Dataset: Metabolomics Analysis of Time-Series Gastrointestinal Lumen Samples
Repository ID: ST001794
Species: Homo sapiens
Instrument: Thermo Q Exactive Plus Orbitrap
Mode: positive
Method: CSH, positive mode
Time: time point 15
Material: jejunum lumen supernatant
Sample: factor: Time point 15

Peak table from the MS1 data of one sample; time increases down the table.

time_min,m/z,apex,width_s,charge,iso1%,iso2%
0.60,537.4280,6.5e5,4,-,-,-
0.60,918.6124,5.6e5,2,2,97,-
0.60,224.9056,3.8e5,2,-,-,-
0.60,523.4127,2.8e5,4,-,-,-
0.60,321.2588,2.0e5,3,-,-,-
0.60,375.3232,2.0e5,3,-,-,-
0.60,225.1566,1.9e5,3,-,-,-
0.61,481.3655,8.1e5,4,-,-,-
0.61,1349.9577,5.6e5,2,-,-,-
0.61,929.6046,4.8e5,2,-,-,-
0.61,1143.7721,4.2e5,2,-,-,-
0.61,125.9867,3.1e5,53,-,-,-
0.61,200.0745,2.8e5,17,-,-,-
0.61,959.5689,2.7e5,3,1,90,-
0.61,493.3649,2.7e5,3,-,-,-
0.61,296.2595,2.4e5,4,-,-,-
0.61,953.5587,1.2e5,3,-,-,-
0.62,287.1500,4.8e5,2,-,-,-
0.62,142.0043,2.6e5,5,-,-,-
0.62,440.3386,1.4e5,2,-,-,-
0.63,236.1685,4.7e5,5,-,-,-
0.63,482.3497,1.3e5,2,-,-,-
0.64,943.6034,8.0e5,4,1,62,-
0.64,214.1462,4.8e5,5,-,-,-
0.64,442.3543,3.6e5,2,-,-,-
0.64,328.3222,3.1e5,2,-,-,-
0.64,482.3686,2.5e5,3,-,-,-
0.64,831.6296,2.3e5,3,-,-,-
0.64,230.4080,2.0e5,3,-,-,-
0.64,323.2228,2.0e5,6,-,-,-
0.64,498.3901,1.6e5,3,-,-,-
0.64,551.4437,6.3e5,4,-,-,-
0.64,488.2707,4.7e5,3,1,31,-
0.64,327.0095,2.9e5,2,-,-,-
0.64,478.2492,2.8e5,2,-,-,-
0.64,329.0062,2.8e5,2,-,-,-
0.65,286.1449,5.8e5,2,-,-,-
0.65,426.3228,5.7e5,2,-,-,-
0.65,484.3649,5.4e5,2,-,-,-
0.65,363.3018,4.7e5,3,1,35,-
0.65,372.0676,1.7e5,2,-,-,-
0.65,180.1602,1.6e5,25,-,-,-
0.65,430.3177,1.6e5,6,-,-,-
0.66,494.2872,6.1e5,4,-,-,-
0.66,556.2578,3.0e5,6,1,47,-
0.66,555.3160,2.6e5,2,-,-,-
0.66,265.1050,2.3e5,2,-,-,-
0.66,409.2578,2.2e5,2,-,-,-
0.66,553.4235,1.6e5,2,-,-,-
0.66,142.1596,1.4e5,3,-,-,-
0.67,365.3177,4.1e5,1,-,-,-
0.67,525.3923,2.7e5,3,-,-,-
0.67,397.3070,1.6e5,2,-,-,-
0.67,356.2449,1.6e5,2,-,-,-
0.67,392.2800,5.8e5,2,-,-,-
0.67,364.2346,1.6e5,2,-,-,-
0.67,196.1793,1.3e5,3,-,-,-
0.68,442.3180,5.6e5,2,-,-,-
0.68,508.3654,5.1e5,2,1,30,-
0.69,419.2419,4.6e5,2,-,-,-
0.69,214.0359,3.8e5,4,-,-,-
0.69,472.3440,1.3e5,3,-,-,-
0.70,403.2949,5.0e5,2,1,32,-
0.70,142.0044,2.6e5,9,-,-,-
0.70,172.1703,2.3e5,3,-,-,-
0.70,460.2713,1.7e5,7,-,-,-
0.70,343.1328,1.3e5,3,-,-,-
0.70,257.2233,5.5e5,2,-,-,-
0.70,465.3049,2.6e5,2,-,-,-
0.70,318.3015,2.1e5,2,-,-,-
0.70,249.2069,1.4e5,2,-,-,-
0.70,406.2450,1.3e5,2,-,-,-
0.71,484.3652,6.8e5,2,1,29,-
0.71,301.2862,6.2e5,2,1,19,-
0.72,209.1546,6.6e5,2,-,-,-
0.72,242.2852,2.9e5,2,-,-,-
0.72,309.2274,2.7e5,2,-,-,-
0.73,414.3705,5.8e5,1,-,-,-
0.73,216.1963,4.8e5,1,-,-,-
0.73,385.3189,3.4e5,1,-,-,-
0.73,213.1859,2.3e5,3,-,-,-
0.73,388.3071,1.9e5,2,-,-,-
0.73,399.3346,1.7e5,1,-,-,-
0.73,284.2596,1.4e5,1,-,-,-
0.74,217.1629,1.9e5,3,-,-,-
0.74,509.3968,1.5e5,2,-,-,-
0.74,269.1660,6.0e5,2,-,-,-
0.75,149.0603,6.3e5,2,-,-,-
0.75,227.2013,3.7e5,2,-,-,-
0.75,337.1060,3.0e5,2,-,-,-
0.75,376.1769,2.3e5,2,-,-,-
0.75,365.3175,2.2e5,2,-,-,-
0.76,330.2652,5.5e5,2,-,-,-
0.76,306.2805,4.9e5,3,-,-,-
0.76,414.3241,4.3e5,1,-,-,-
0.76,352.2861,4.0e5,2,-,-,-
0.76,295.2281,3.9e5,2,-,-,-
0.76,335.2205,3.7e5,2,-,-,-
0.76,282.2441,3.2e5,3,-,-,-
0.76,342.3743,3.2e5,2,-,-,-
0.76,375.2079,3.1e5,1,-,-,-
0.76,272.2593,3.0e5,2,-,-,-
0.76,357.1484,2.8e5,2,-,-,-
0.76,219.1751,2.8e5,3,-,-,-
0.76,379.2971,2.1e5,2,-,-,-
0.76,362.2701,2.0e5,2,-,-,-
0.76,254.2126,1.9e5,1,-,-,-
0.76,352.2496,1.8e5,1,-,-,-
0.76,381.2645,1.7e5,1,-,-,-
0.76,340.2496,1.7e5,2,-,-,-
0.76,430.3178,1.7e5,2,-,-,-
0.76,201.1644,1.4e5,2,-,-,-
0.76,289.2174,1.4e5,3,-,-,-
0.76,307.2279,1.3e5,2,-,-,-
0.76,400.3068,1.3e5,1,-,-,-
0.76,369.2848,1.2e5,1,-,-,-
0.76,380.2810,1.2e5,1,-,-,-
0.77,316.2858,7.6e5,1,-,-,-
0.77,230.2488,6.6e5,2,-,-,-
0.77,337.2366,5.0e5,2,-,-,-
0.77,373.2589,4.8e5,1,-,-,-
0.77,280.2647,3.9e5,2,-,-,-
0.77,350.2555,2.3e5,4,-,-,-
0.77,296.2597,1.9e5,5,-,-,-
0.77,293.2111,1.9e5,2,-,-,-
0.77,343.3334,1.8e5,2,-,-,-
0.77,302.1417,1.7e5,2,-,-,-
0.77,149.1330,1.6e5,2,-,-,-
0.77,219.1962,1.5e5,2,-,-,-
0.77,320.2587,1.4e5,3,-,-,-
0.78,214.0366,3.1e5,7,-,-,-
0.79,135.1021,5.9e5,3,-,-,-
0.79,220.9352,3.4e5,16,-,-,-
0.80,282.9063,1.3e5,15,-,-,-
0.80,226.9521,2.0e5,16,-,-,-
0.80,356.9107,1.9e5,17,-,-,-
0.80,278.8943,1.7e5,22,-,-,-
0.80,167.0134,1.3e5,24,-,-,-
0.80,273.1710,1.3e5,5,-,-,-
0.80,152.9477,1.3e5,13,-,-,-
0.81,288.9232,4.7e5,17,-,-,-
0.83,478.2947,1.5e5,3,-,-,-
0.84,412.3074,3.1e5,4,-,-,-
0.84,230.2487,1.6e5,4,-,-,-
0.84,318.2290,1.2e5,6,-,-,-
0.86,191.1801,1.4e5,4,-,-,-
0.87,360.3125,3.1e5,4,1,26,-
0.87,699.3593,2.5e5,6,-,-,-
0.87,332.2807,2.3e5,4,1,24,-
0.87,353.2701,1.7e5,7,1,17,-
0.88,198.1782,1.9e5,7,-,-,-
0.88,376.3072,1.7e5,4,-,-,-
0.89,298.2753,7.3e5,4,1,18,-
0.89,373.2589,3.4e5,3,1,18,-
0.90,542.3265,2.6e5,7,-,-,-
0.91,135.1021,5.9e5,5,-,-,-
0.91,327.0795,1.6e5,3,-,-,-
0.91,372.1374,1.2e5,3,-,-,-
0.92,694.4039,7.5e5,7,1,35,-
0.93,396.3124,5.0e5,5,1,25,-
0.93,188.0554,1.5e5,46,-,-,-
0.94,325.2388,2.2e5,6,1,25,-
0.94,307.2280,2.0e5,9,1,29,-
0.94,289.2173,1.3e5,5,-,-,-
0.94,352.2861,2.6e5,6,1,24,-
0.94,414.3229,1.6e5,9,1,36,-
0.94,448.3287,1.4e5,4,-,-,-
0.96,146.9809,1.5e5,32,-,-,-
0.97,219.1961,2.2e5,4,-,-,-
0.97,236.2228,1.6e5,4,-,-,-
0.98,135.1021,5.9e5,11,-,-,-
0.98,214.1130,1.3e5,4,-,-,-
0.99,214.0367,3.0e5,6,-,-,-
0.99,196.1810,1.7e5,20,-,-,-
0.99,196.1620,1.4e5,26,-,-,-
0.99,198.1968,1.2e5,17,-,-,-
0.99,336.2393,1.2e5,3,-,-,-
1.00,371.1641,1.6e5,6,-,-,-
1.02,139.1235,5.6e5,38,-,-,-
1.02,408.3966,2.9e5,6,1,28,-
1.02,124.0874,1.6e5,8,-,-,-
1.03,265.2174,1.8e5,3,-,-,-
1.04,569.3457,7.2e5,8,-,-,-
1.04,516.3083,4.3e5,5,1,31,-
1.04,142.0043,2.9e5,16,-,-,-
1.04,384.3123,1.2e5,7,-,-,-
1.04,310.2754,1.2e5,3,-,-,-
1.05,422.3283,7.9e5,4,1,28,-
1.05,386.3280,2.9e5,4,1,33,-
1.05,315.1969,2.7e5,4,1,29,-
1.05,770.3665,1.7e5,5,-,-,-
1.05,369.3493,1.7e5,4,-,-,-
1.05,490.3549,1.6e5,3,-,-,-
1.05,1194.6942,1.4e5,3,-,-,-
1.05,329.3176,1.3e5,4,-,-,-
1.06,214.1503,3.9e5,5,-,-,-
1.06,245.2275,3.3e5,4,-,-,-
1.06,238.2540,1.6e5,3,-,-,-
1.07,267.1731,4.3e5,4,-,-,-
1.07,358.2964,3.9e5,3,1,22,-
1.07,763.3463,3.8e5,5,1,35,-
1.07,517.3388,1.9e5,4,-,-,-
1.07,560.3821,1.5e5,3,-,-,-
1.08,337.2749,7.3e5,4,1,24,-
1.08,717.3483,5.6e5,4,1,40,13
1.08,679.3927,5.2e5,4,1,42,-
1.08,1379.7608,4.2e5,3,1,62,35
1.08,769.3625,3.8e5,5,-,-,-
1.08,236.1685,3.7e5,5,-,-,-
1.08,175.3404,1.9e5,4,-,-,-
1.08,174.1016,1.8e5,4,-,-,-
1.08,964.6620,1.8e5,3,1,76,-
1.08,491.3265,1.7e5,3,-,-,-
1.08,175.3452,1.3e5,3,-,-,-
1.08,304.1759,1.2e5,1,-,-,-
1.08,727.3712,1.2e5,2,-,-,-
1.08,537.3055,4.3e5,4,1,35,-
1.08,367.3332,3.2e5,3,1,30,-
1.08,499.3285,3.1e5,4,-,-,-
1.08,661.3824,3.0e5,4,1,30,-
1.08,388.2133,2.8e5,4,1,16,-
1.08,532.3501,2.6e5,4,1,29,-
1.08,566.3243,2.2e5,4,1,48,-
1.08,163.0760,2.1e5,3,-,-,-
1.08,334.2754,1.5e5,4,-,-,-
1.09,785.3273,2.5e5,5,1,41,-
1.09,396.3122,2.5e5,6,-,-,-
1.09,228.1058,1.3e5,27,-,-,-
1.10,395.2782,2.1e5,5,-,-,-
1.10,570.3479,1.8e5,3,-,-,-
1.10,548.3452,1.7e5,5,-,-,-
1.11,542.3242,2.2e5,4,-,-,-
1.11,590.3242,2.0e5,3,1,32,-
1.11,392.3021,5.9e5,3,1,25,-
1.11,364.2708,3.8e5,3,1,20,-
1.12,347.2443,2.7e5,3,1,22,-
1.12,369.2263,2.4e5,3,1,27,-
1.12,278.8943,1.3e5,3,-,-,-
1.13,198.1785,1.9e5,2,-,-,-
1.13,376.2263,1.2e5,3,-,-,-
1.13,331.1682,1.2e5,4,-,-,-
1.14,335.1268,2.9e5,3,-,-,-
1.14,350.2683,1.8e5,4,-,-,-
1.15,313.1447,7.4e5,3,1,24,-
1.15,187.0624,2.4e5,47,-,-,-
1.15,279.2332,1.4e5,5,-,-,-
1.15,214.0679,1.2e5,13,-,-,-
1.16,214.1464,4.7e5,3,1,7,-
1.16,297.2049,2.7e5,4,-,-,-
1.16,566.3242,2.1e5,4,-,-,-
1.16,214.1096,1.7e5,7,-,-,-
1.16,310.2753,1.5e5,3,-,-,-
1.16,485.2895,1.4e5,5,-,-,-
1.17,724.4507,6.9e5,3,1,35,10
1.17,263.2381,6.4e5,4,1,21,-
1.17,717.3484,4.5e5,4,1,36,-
1.17,537.3052,3.5e5,3,-,-,-
1.17,769.3625,2.8e5,4,1,45,-
1.17,679.3926,2.5e5,3,1,33,-
1.17,785.3278,2.2e5,4,1,35,-
1.17,517.3390,2.1e5,3,1,18,-
1.17,245.2276,2.0e5,4,-,-,-
1.17,196.1806,1.6e5,9,-,-,-
1.17,175.3404,1.4e5,3,-,-,-
1.17,213.2282,1.4e5,4,-,-,-
1.17,1379.7578,1.3e5,2,1,81,-
1.17,214.9580,1.3e5,4,-,-,-
1.17,174.1017,1.3e5,4,-,-,-
1.17,198.1968,1.2e5,18,-,-,-
1.17,727.3715,1.2e5,2,-,-,-
1.18,214.0311,4.4e5,6,-,-,-
1.18,570.3579,3.6e5,4,1,39,-
1.18,337.2750,2.7e5,4,-,-,-
1.18,416.3384,2.6e5,5,1,32,-
1.18,763.3457,2.6e5,4,1,63,-
1.18,532.3498,2.2e5,3,1,21,-
1.18,436.3438,2.0e5,39,-,-,-
1.19,340.2858,3.8e5,4,1,22,-
1.19,1220.7083,2.8e5,2,1,85,-
1.19,277.2172,2.3e5,4,-,-,-
1.19,353.2699,2.0e5,5,-,-,-
1.19,280.2646,1.4e5,8,-,-,-
1.19,295.2280,3.9e5,7,-,-,-
1.19,318.3016,3.9e5,3,1,22,-
1.19,393.2626,3.0e5,5,1,27,-
1.19,130.0829,2.3e5,3,-,-,-
1.19,269.2487,2.2e5,3,-,-,-
1.19,386.3281,1.8e5,4,-,-,-
1.19,538.4600,1.5e5,4,-,-,-
1.19,130.0860,1.4e5,3,-,-,-
1.20,466.2946,6.4e5,4,1,28,-
1.20,610.3119,1.8e5,2,1,25,-
1.20,548.3449,1.6e5,3,-,-,-
1.20,558.2976,1.4e5,2,-,-,-
1.21,478.2948,5.9e5,4,1,25,-
1.22,135.1021,5.6e5,9,-,-,-
1.22,196.1599,1.5e5,45,-,-,-
1.22,167.0135,1.4e5,9,-,-,-
1.22,502.3759,1.4e5,5,-,-,-
1.23,324.2182,7.1e5,5,1,18,-
1.23,399.2522,2.2e5,3,1,31,-
1.24,279.1603,6.8e5,4,1,16,-
1.24,301.1420,3.7e5,4,-,-,-
1.24,442.3546,2.0e5,5,1,34,-
1.25,214.0337,5.2e5,13,1,11,-
1.25,220.9352,3.0e5,14,-,-,-
1.25,258.2802,2.9e5,4,1,22,-
1.25,198.1775,2.2e5,8,-,-,-
1.26,570.3579,2.2e5,3,1,27,-
1.26,484.3288,1.4e5,3,-,-,-
1.27,336.3121,6.1e5,3,1,19,-
1.27,313.2363,1.7e5,2,-,-,-
1.27,352.3072,1.3e5,3,-,-,-
1.28,532.3865,1.3e5,2,-,-,-
1.29,672.4196,5.4e5,3,1,31,5
1.29,508.3418,4.8e5,4,1,30,-
1.29,677.3744,3.2e5,3,1,40,-
1.29,214.0366,3.2e5,2,-,-,-
1.29,568.3401,2.0e5,4,1,32,-
1.31,298.3480,6.4e5,4,1,20,-
1.31,518.3237,6.0e5,3,1,28,-
1.31,488.2767,5.7e5,4,1,26,-
1.31,510.2589,3.2e5,4,1,31,-
1.31,282.2803,2.3e5,4,-,-,-
1.32,300.2910,5.5e5,3,1,15,-
1.32,351.2744,2.7e5,3,1,12,-
1.32,322.2731,2.0e5,4,-,-,-
1.33,214.0337,4.6e5,2,-,-,-
1.35,384.3123,5.5e5,6,1,28,-
1.35,428.3387,3.5e5,4,1,25,-
1.35,312.2545,2.0e5,3,-,-,-
1.35,317.2100,1.8e5,3,-,-,-
1.35,488.3601,1.8e5,3,-,-,-
1.35,372.3489,1.8e5,3,-,-,-
1.35,383.2805,1.7e5,3,-,-,-
1.35,361.2363,1.4e5,2,-,-,-
1.36,444.3336,5.1e5,4,1,25,-
1.36,472.3651,1.2e5,2,-,-,-
1.36,214.0299,3.1e5,2,-,-,-
1.36,214.0367,2.5e5,2,-,-,-
1.36,356.9107,1.9e5,6,-,-,-
1.36,196.1811,1.6e5,10,-,-,-
1.37,288.9232,4.7e5,14,-,-,-
1.37,278.8944,1.9e5,13,-,-,-
1.37,196.1797,1.6e5,10,-,-,-
1.37,214.0679,1.3e5,5,-,-,-
1.38,226.9522,2.6e5,13,-,-,-
1.38,214.1171,1.4e5,13,-,-,-
1.39,139.1235,5.3e5,28,-,-,-
1.40,322.2751,1.2e5,3,-,-,-
1.40,263.2382,2.7e5,2,-,-,-
1.40,337.2750,1.6e5,3,-,-,-
1.40,332.3325,1.5e5,3,-,-,-
1.41,562.3978,6.6e5,2,1,32,-
1.41,355.2856,5.8e5,4,-,-,-
1.41,555.2955,2.1e5,2,-,-,-
1.41,499.3279,1.3e5,2,-,-,-
1.41,331.2855,1.2e5,3,-,-,-
1.42,677.3746,7.7e5,3,1,33,-
1.42,568.3398,1.2e5,3,-,-,-
1.43,1034.6560,6.1e5,2,1,75,-
1.43,214.0340,4.8e5,7,-,-,-
1.43,439.3662,4.4e5,3,1,20,-
1.43,726.4659,1.5e5,3,-,-,-
1.43,138.0919,1.3e5,6,-,-,-
1.43,135.1021,6.3e5,9,-,-,-
1.43,214.1131,1.8e5,5,-,-,-
1.43,412.3079,1.8e5,5,-,-,-
1.43,265.2536,1.5e5,3,-,-,-
1.43,499.3032,1.4e5,2,-,-,-
1.44,497.3103,6.0e5,3,-,-,-
1.44,1014.1609,5.3e5,2,-,-,-
1.44,214.1483,4.8e5,7,-,-,-
1.44,540.3798,4.0e5,4,-,-,-
1.44,515.3140,3.8e5,4,2,83,-
1.44,526.3064,3.1e5,3,-,-,-
1.44,124.5845,1.7e5,2,-,-,-
1.44,129.5813,1.5e5,4,-,-,-
1.45,124.3366,6.8e5,3,-,-,-
1.45,580.2941,5.6e5,4,1,18,-
1.45,478.3301,4.5e5,3,1,49,-
1.45,184.0742,4.1e5,3,-,-,-
1.45,1039.6730,4.0e5,3,1,36,-
1.45,1081.6462,3.1e5,3,-,-,-
1.45,339.2908,3.1e5,3,-,-,-
1.45,762.9816,3.0e5,2,2,67,-
1.45,129.5784,2.6e5,4,-,-,-
1.45,554.3956,2.6e5,5,-,-,-
1.45,304.1796,2.2e5,4,-,-,-
1.45,518.8245,1.9e5,3,-,-,-
1.46,544.3400,5.8e5,4,1,34,-
1.46,368.2807,2.1e5,5,-,-,-
1.46,412.3439,2.1e5,4,-,-,-
1.46,648.2819,1.6e5,5,-,-,-
1.46,541.3831,1.4e5,3,-,-,-
1.47,716.2691,1.5e5,5,-,-,-
1.47,122.0968,1.3e5,8,-,-,-
1.48,576.2819,1.7e5,3,-,-,-
1.48,654.2994,1.4e5,6,-,-,-
1.49,302.3066,2.1e5,4,-,-,-
